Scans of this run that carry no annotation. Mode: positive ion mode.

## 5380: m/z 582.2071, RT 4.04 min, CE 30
74.5540 (84), 88.1123 (74), 184.9328 (70), 412.0902 (100)

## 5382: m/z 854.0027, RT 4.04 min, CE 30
184.0731 (100), 185.0765 (7)

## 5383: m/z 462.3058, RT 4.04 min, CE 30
74.0287 (66), 88.1121 (100), 102.1271 (92), 178.0320 (71), 184.0729 (69), 244.0683 (65)

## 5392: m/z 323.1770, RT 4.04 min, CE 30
76.0857 (43), 123.0802 (41), 159.0574 (52), 253.0985 (100), 269.1152 (40)

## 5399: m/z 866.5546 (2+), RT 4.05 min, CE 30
166.1586 (11), 184.0732 (43), 202.1074 (16), 216.1227 (41), 284.1862 (8), 285.1809 (9), 298.2007 (11), 367.2574 (5), 385.2702 (9), 485.2851 (8), 499.2998 (10), 517.3560 (7), 567.3677 (5), 617.9047 (8), 618.4056 (6), 658.9440 (11), 659.4478 (6), 715.9621 (7), 759.4963 (11), 759.9941 (10), 768.4646 (5), 866.5557 (100), 1151.7302 (8), 1265.7577 (6), 1434.9226 (11), 1435.9224 (6), 1548.9330 (10), 1549.9584 (8)

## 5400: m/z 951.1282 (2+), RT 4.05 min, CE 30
166.1589 (12), 184.1693 (30), 202.1074 (15), 284.1848 (6), 285.1812 (12), 302.1958 (10), 385.2706 (21), 467.3517 (10), 485.2863 (7), 617.9030 (7), 618.4024 (7), 658.9427 (11), 659.4464 (10), 668.4487 (9), 759.4973 (11), 759.9960 (10), 800.5342 (12), 801.0369 (14), 801.5402 (6), 951.1293 (100), 952.6304 (12), 1151.7301 (8), 1152.7400 (7), 1434.9103 (12), 1435.9119 (10), 1718.0979 (13), 1719.0853 (14), 1720.0819 (8)

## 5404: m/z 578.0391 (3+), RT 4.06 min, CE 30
166.1592 (13), 202.1064 (39), 216.1229 (64), 284.1846 (24), 284.6838 (17), 285.1809 (16), 325.7244 (11), 334.7284 (30), 335.2293 (12), 375.7668 (13), 391.7419 (23), 426.2724 (9), 476.3217 (10), 485.2864 (26), 506.6645 (25), 506.9971 (23), 507.3323 (10), 533.3352 (13), 567.3633 (11), 578.0388 (100), 585.3725 (24), 586.3806 (9), 699.4136 (12), 717.9615 (17), 768.4615 (11), 774.9738 (23), 775.4702 (23), 868.5547 (14)

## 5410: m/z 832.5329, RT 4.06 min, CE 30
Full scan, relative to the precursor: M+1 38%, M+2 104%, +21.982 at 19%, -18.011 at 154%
184.0730 (100), 185.0763 (3)

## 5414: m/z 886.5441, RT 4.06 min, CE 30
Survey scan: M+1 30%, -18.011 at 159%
184.0731 (100), 185.0770 (3)

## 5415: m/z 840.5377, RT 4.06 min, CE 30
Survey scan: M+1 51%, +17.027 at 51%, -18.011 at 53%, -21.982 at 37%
184.0730 (100), 185.0768 (3)

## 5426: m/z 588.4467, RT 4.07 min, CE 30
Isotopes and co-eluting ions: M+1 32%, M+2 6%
71.4329 (4), 88.1119 (100), 212.0077 (4), 240.5097 (4), 263.6605 (4), 561.0063 (4)

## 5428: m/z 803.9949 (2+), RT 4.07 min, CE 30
184.0730 (100), 185.0768 (6)

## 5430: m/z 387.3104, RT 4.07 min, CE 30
59.0604 (100), 62.0201 (59), 88.1121 (96), 194.0755 (68), 255.1207 (71)

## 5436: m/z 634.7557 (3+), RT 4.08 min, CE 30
184.0731 (94), 184.1690 (13), 202.1073 (16), 284.1861 (9), 284.6832 (5), 285.1818 (10), 325.7219 (9), 334.7271 (21), 335.2292 (7), 375.7669 (16), 376.2686 (10), 385.2676 (6), 476.3163 (33), 476.8169 (15), 485.2845 (12), 534.0243 (10), 534.3583 (8), 567.3626 (6), 585.3734 (11), 601.0564 (5), 634.7554 (100), 768.4630 (6), 859.5452 (12), 860.0494 (15), 860.5536 (11), 868.5510 (19), 869.5562 (9), 1151.7206 (6)

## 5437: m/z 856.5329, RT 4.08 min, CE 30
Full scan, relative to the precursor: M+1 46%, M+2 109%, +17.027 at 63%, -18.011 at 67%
184.0731 (100), 185.0765 (4)

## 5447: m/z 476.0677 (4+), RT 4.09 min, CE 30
184.1688 (19), 193.1395 (21), 193.8225 (14), 202.1069 (61), 234.1777 (19), 284.1840 (16), 284.6844 (38), 286.0304 (14), 317.8818 (19), 334.7287 (62), 335.2293 (33), 345.2397 (17), 363.1772 (17), 412.2740 (19), 412.6092 (41), 412.9438 (23), 433.2684 (24), 467.3387 (17), 476.0700 (100), 485.2875 (30), 573.3700 (24), 573.7170 (19), 576.3741 (23), 576.8746 (23), 585.3761 (50), 1487.8389 (16)

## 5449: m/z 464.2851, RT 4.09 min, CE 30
51.4099 (71), 71.8699 (69), 90.6882 (74), 154.2079 (100), 176.2962 (85), 202.3694 (71), 275.3633 (76), 280.8789 (82), 308.4978 (79), 396.5210 (85)

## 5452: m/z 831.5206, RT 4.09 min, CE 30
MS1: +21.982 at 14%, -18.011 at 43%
184.0731 (100), 185.0770 (9)

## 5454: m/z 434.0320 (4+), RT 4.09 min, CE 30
184.0728 (29), 193.1399 (37), 202.1085 (100), 216.1243 (41), 234.1854 (28), 284.1811 (28), 284.6818 (27), 288.3032 (26), 325.7202 (30), 392.0342 (30), 434.0263 (55), 518.1257 (28)

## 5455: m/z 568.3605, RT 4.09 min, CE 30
88.1116 (24), 123.1166 (46), 341.3044 (100)

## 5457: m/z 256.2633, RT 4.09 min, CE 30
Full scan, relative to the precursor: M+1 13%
60.9853 (12), 100.9112 (11), 111.0439 (14), 117.1379 (8), 165.1261 (11), 222.9237 (9), 235.9267 (11), 256.2630 (100)

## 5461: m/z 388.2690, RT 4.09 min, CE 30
88.1119 (100), 97.0646 (28), 126.1100 (27), 139.0621 (26)

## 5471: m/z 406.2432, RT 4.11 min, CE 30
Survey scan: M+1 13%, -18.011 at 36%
59.0604 (49), 79.9766 (53), 88.1124 (100), 141.0901 (59), 188.7934 (61), 210.1837 (52), 243.9913 (47), 318.0668 (54)

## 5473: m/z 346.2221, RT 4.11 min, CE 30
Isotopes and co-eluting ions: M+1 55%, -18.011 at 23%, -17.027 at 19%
52.1804 (84), 65.6586 (86), 66.3606 (79), 173.2399 (79), 202.4953 (100)

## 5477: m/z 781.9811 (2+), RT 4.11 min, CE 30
166.1583 (13), 184.0730 (96), 202.1074 (25), 216.1228 (100), 217.1261 (8), 284.1848 (11), 284.6835 (14), 285.1810 (19), 298.2011 (26), 325.7222 (9), 391.7448 (18), 432.7823 (13), 485.2858 (12), 499.2994 (18), 533.3325 (17), 533.8313 (10), 574.3726 (19), 574.8753 (10), 581.3831 (8), 674.9249 (16), 675.4229 (16), 699.4038 (11), 768.4670 (8), 781.9848 (64), 982.5882 (13), 983.5880 (9), 1265.7632 (16), 1266.7440 (13)

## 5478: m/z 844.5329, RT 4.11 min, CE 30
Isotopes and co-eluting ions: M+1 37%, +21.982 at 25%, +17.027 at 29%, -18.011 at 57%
184.0730 (100), 185.0766 (5)

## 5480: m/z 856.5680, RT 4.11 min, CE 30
184.0730 (100), 185.0767 (4)

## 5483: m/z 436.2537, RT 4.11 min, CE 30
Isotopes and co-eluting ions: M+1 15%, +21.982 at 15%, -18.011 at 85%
99.0438 (100), 155.0100 (75), 199.0663 (87), 345.6828 (73)

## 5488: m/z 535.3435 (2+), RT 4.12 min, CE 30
120.0571 (52), 123.1171 (30), 166.1591 (20), 184.1700 (16), 202.1079 (12), 284.1864 (12), 325.7220 (8), 334.7283 (7), 366.7612 (8), 367.2596 (9), 375.7636 (9), 467.3151 (8), 467.8129 (9), 485.2896 (6), 517.3542 (100), 517.4444 (9), 517.8566 (62), 518.3600 (9), 535.3475 (9), 567.3641 (5), 585.3637 (7), 768.4684 (12), 868.5498 (46), 869.5565 (20)

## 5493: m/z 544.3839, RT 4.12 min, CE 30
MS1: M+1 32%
88.1121 (100), 104.1069 (89), 104.8870 (85), 158.0844 (89), 174.0130 (85), 347.3235 (81), 539.4737 (98)

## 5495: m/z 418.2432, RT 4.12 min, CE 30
53.9185 (29), 59.0604 (43), 88.1121 (100), 108.8896 (33), 141.0199 (33), 267.8534 (37), 270.9405 (32)

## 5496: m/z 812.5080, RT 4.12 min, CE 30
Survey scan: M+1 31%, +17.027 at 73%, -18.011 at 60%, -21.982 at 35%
86.0965 (5), 184.0730 (100)

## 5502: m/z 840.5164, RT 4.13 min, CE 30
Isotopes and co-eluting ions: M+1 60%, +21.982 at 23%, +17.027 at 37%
184.0732 (100)

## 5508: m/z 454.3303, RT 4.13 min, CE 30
59.0602 (40), 62.0602 (35), 70.0648 (45), 88.1119 (56), 118.9153 (32), 143.9297 (36), 193.2167 (32), 310.3091 (36), 339.0066 (30), 353.3540 (100)

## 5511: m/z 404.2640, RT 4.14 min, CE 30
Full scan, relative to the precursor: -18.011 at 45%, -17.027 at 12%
56.5861 (33), 66.5141 (34), 88.1120 (100), 94.8312 (35), 95.4960 (36), 128.2447 (34), 158.1472 (36), 184.0722 (50)

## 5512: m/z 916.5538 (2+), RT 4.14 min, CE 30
184.0731 (100), 202.1076 (4), 598.3029 (5), 916.5613 (14)

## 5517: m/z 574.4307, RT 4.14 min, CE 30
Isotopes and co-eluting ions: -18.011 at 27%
74.0963 (100), 75.9716 (43), 88.1121 (61), 171.0070 (53), 195.1019 (49)

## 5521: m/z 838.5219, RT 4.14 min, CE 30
184.0731 (100), 185.0766 (4), 655.4537 (3)

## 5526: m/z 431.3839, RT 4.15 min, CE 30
57.0334 (44), 59.0605 (68), 75.0441 (56), 81.0699 (58), 88.1117 (49), 95.0856 (42), 110.9475 (39), 133.1004 (40), 163.1488 (46), 257.9731 (35), 339.2907 (100)

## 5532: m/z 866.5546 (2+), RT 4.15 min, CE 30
166.1587 (12), 184.0730 (31), 184.1692 (21), 202.1070 (15), 216.1226 (38), 284.1853 (7), 285.1809 (12), 298.2007 (11), 367.2589 (6), 385.2694 (9), 485.2849 (6), 499.3005 (8), 517.3560 (6), 574.3710 (6), 617.9052 (9), 658.9446 (10), 659.4447 (6), 715.9601 (9), 759.4944 (12), 759.9949 (9), 768.4628 (7), 866.5552 (100), 1151.7295 (8), 1265.7612 (6), 1434.9109 (9), 1435.9064 (7), 1548.9449 (7), 1549.9391 (6)

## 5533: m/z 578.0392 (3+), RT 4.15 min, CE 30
184.1690 (13), 202.1069 (47), 216.1227 (56), 284.1844 (23), 284.6833 (32), 285.1825 (25), 325.7221 (16), 334.7268 (41), 335.2297 (13), 375.7671 (17), 385.2682 (12), 391.7422 (30), 406.2624 (11), 412.2744 (11), 426.2734 (15), 476.3170 (22), 485.2860 (31), 506.6653 (27), 506.9999 (39), 507.3362 (12), 567.3654 (15), 578.0395 (100), 585.3734 (24), 699.4063 (16), 717.9614 (21), 768.4658 (13), 774.9784 (12), 868.5533 (17)

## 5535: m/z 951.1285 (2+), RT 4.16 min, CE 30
166.1587 (10), 184.0732 (6), 184.1693 (33), 202.1068 (9), 284.1857 (4), 285.1794 (8), 302.1953 (6), 367.2585 (4), 385.2695 (13), 467.3514 (6), 517.3561 (4), 617.9060 (9), 658.9435 (10), 668.4451 (5), 750.5237 (4), 759.4940 (8), 759.9974 (8), 800.5327 (15), 801.0355 (15), 901.0782 (8), 901.5850 (6), 951.1281 (100), 1151.7318 (7), 1152.7373 (5), 1434.9088 (11), 1435.9011 (7), 1718.0988 (11), 1719.0706 (8)

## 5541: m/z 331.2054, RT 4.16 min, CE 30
169.0849 (43), 178.3110 (50), 241.6389 (48), 331.2048 (100)

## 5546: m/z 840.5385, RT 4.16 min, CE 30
184.0731 (100)

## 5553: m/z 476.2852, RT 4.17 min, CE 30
59.0604 (39), 99.0435 (35), 102.0917 (32), 123.1169 (100), 184.1686 (33), 202.1071 (74), 284.1865 (42), 285.1854 (47), 334.7293 (46)

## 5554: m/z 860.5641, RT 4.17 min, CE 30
184.0731 (100), 185.0767 (10), 186.0772 (3), 772.4682 (3)

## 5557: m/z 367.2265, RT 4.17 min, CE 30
65.7364 (38), 83.0697 (38), 105.1844 (42), 106.7563 (43), 114.5830 (43), 367.2247 (100)

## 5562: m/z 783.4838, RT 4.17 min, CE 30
86.0963 (4), 184.0522 (5), 184.0731 (100)

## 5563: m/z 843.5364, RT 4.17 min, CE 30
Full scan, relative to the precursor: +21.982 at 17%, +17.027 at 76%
184.0730 (100), 185.0766 (12)

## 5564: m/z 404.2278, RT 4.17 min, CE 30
59.0601 (49), 88.1119 (100), 99.0435 (32), 105.8871 (34), 158.9011 (34), 172.0240 (32), 197.1636 (31), 277.2385 (35)

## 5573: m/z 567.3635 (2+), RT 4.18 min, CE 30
123.1169 (17), 159.0643 (6), 195.8689 (7), 202.1061 (31), 284.1846 (12), 284.6845 (12), 285.1863 (10), 322.2410 (6), 325.7226 (13), 384.7353 (7), 425.7749 (20), 426.2737 (19), 485.2865 (11), 521.3819 (6), 526.3262 (48), 526.8254 (29), 567.3632 (100), 856.4141 (6)

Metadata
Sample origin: Caenorhabditis elegans
Mass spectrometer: Thermo Orbitrap ID-X Tribrid
Study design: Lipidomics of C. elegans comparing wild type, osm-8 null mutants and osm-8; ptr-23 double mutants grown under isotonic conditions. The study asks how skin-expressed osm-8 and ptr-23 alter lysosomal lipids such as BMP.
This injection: genotype: osm-8(dr170) ptr-23(dr180) double mutant; time: day 1 adult; material: whole worms (day 1 adults); method: positive mode lipidomics, C18; medium: NGM plates with OP50, 51 mM NaCl
Study: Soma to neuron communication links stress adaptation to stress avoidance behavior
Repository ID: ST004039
